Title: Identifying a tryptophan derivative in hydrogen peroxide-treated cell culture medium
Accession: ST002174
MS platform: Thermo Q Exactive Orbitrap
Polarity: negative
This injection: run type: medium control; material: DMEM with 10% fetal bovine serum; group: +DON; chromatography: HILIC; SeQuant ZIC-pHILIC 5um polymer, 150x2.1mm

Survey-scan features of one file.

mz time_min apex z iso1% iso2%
314.8859 22.53 4.1e4 - - -
406.9028 22.55 1.3e5 1 23 -
154.9589 22.60 5.7e4 - - -
172.9695 22.62 1.7e5 - - -
328.9253 22.62 1.0e5 - - -
83.0240 22.62 5.7e4 - - -
250.9476 22.65 9.6e4 - - -
94.9961 22.65 4.8e4 - - -
93.0179 22.67 5.8e4 - - -
93.0178 22.85 5.9e4 - - -
93.0178 22.99 5.6e4 - - -
254.9191 23.01 4.8e4 - - -
98.9657 23.06 5.4e4 - - -
91.0389 23.11 1.5e5 1 3 -
83.0240 23.11 7.4e4 - - -
107.0352 23.11 6.0e4 - - -
93.0178 23.11 5.5e4 - - -
122.0349 23.11 2.5e4 - - -
94.9631 23.31 4.3e4 - - -
94.9967 23.34 4.1e4 - - -
91.0050 23.38 2.5e4 - - -
93.0178 23.43 6.0e4 - - -
114.9353 23.50 8.4e4 - - -
98.9657 23.50 5.2e4 - - -
98.9657 23.68 4.3e4 - - -
91.0365 23.73 2.6e4 - - -
101.0597 23.82 5.5e4 - - -
157.9084 23.85 4.9e4 - - -
94.9967 23.85 4.2e4 - - -
156.9075 23.87 2.3e5 - - -
160.9091 23.87 7.1e4 - - -
200.8976 23.87 2.3e4 1 24 36
121.9393 23.87 2.1e4 - - -
158.9078 23.89 7.2e4 - - -
114.9367 24.03 3.1e4 - - -
160.9485 24.05 2.2e4 - - -
98.9657 24.08 5.0e4 - - -
116.9585 24.10 6.1e4 - - -
118.0080 24.10 5.9e4 - - -
131.0704 24.10 2.3e4 - - -
120.9713 24.14 2.0e5 - - -
140.9646 24.22 1.3e5 - - -
83.0239 24.22 5.7e4 - - -
194.9517 24.22 5.0e4 - - -
182.9305 24.22 2.4e4 - - -
91.0389 24.24 1.8e5 - - -
105.9349 24.24 1.7e5 - - -
134.9845 24.24 8.4e4 - - -
91.0053 24.24 2.8e4 - - -
142.9621 24.24 2.7e4 - - -
233.1545 24.24 2.7e4 - - -
222.9144 24.27 1.8e5 - - -
180.9573 24.27 1.8e5 - - -
158.9337 24.27 1.3e5 - - -
224.9060 24.27 9.5e4 - - -
107.9331 24.27 7.7e4 - - -
101.9797 24.27 6.6e4 - - -
204.9127 24.27 6.1e4 - - -
160.9639 24.27 5.5e4 - - -
182.9548 24.27 2.5e4 - - -
200.9567 24.31 1.9e5 - - -
262.9073 24.31 1.3e5 - - -
328.8794 24.31 1.0e5 - - -
244.9054 24.31 9.6e4 - - -
292.9084 24.31 8.4e4 - - -
98.0237 24.31 5.3e4 - - -
101.0232 24.31 3.1e4 - - -
246.9296 24.34 1.3e5 - - -
332.9013 24.34 1.1e5 - - -
326.8919 24.34 9.0e4 - - -
283.9061 24.34 6.3e4 - - -
158.9431 24.34 6.2e4 - - -
310.8776 24.34 5.4e4 - - -
266.9291 24.38 1.4e5 - - -
74.2684 24.38 1.1e5 - - -
438.8656 24.38 6.1e4 - - -
80.0235 24.38 5.7e4 - - -
471.8340 24.38 4.9e4 - - -
333.8986 24.38 4.8e4 - - -
311.8973 24.41 1.5e5 - - -
379.8741 24.41 9.6e4 - - -
185.0122 24.41 9.0e4 - - -
131.3100 24.41 8.6e4 - - -
138.4239 24.41 8.5e4 - - -
121.8809 24.41 8.1e4 - - -
355.8724 24.41 6.8e4 - - -
80.0687 24.41 6.8e4 - - -
315.9022 24.44 2.1e5 - - -
82.9735 24.44 1.6e5 - - -
905.0686 24.44 1.3e5 - - -
258.5591 24.44 1.2e5 - - -
194.6462 24.44 8.4e4 - - -
157.1329 24.44 8.1e4 - - -
273.1418 24.44 7.5e4 - - -
418.8515 24.44 6.5e4 - - -
100.5655 24.44 6.0e4 - - -
74.2685 24.48 2.3e5 - - -
661.8351 24.48 2.2e5 - - -
344.8773 24.48 1.9e5 - - -
166.9167 24.48 1.8e5 - - -
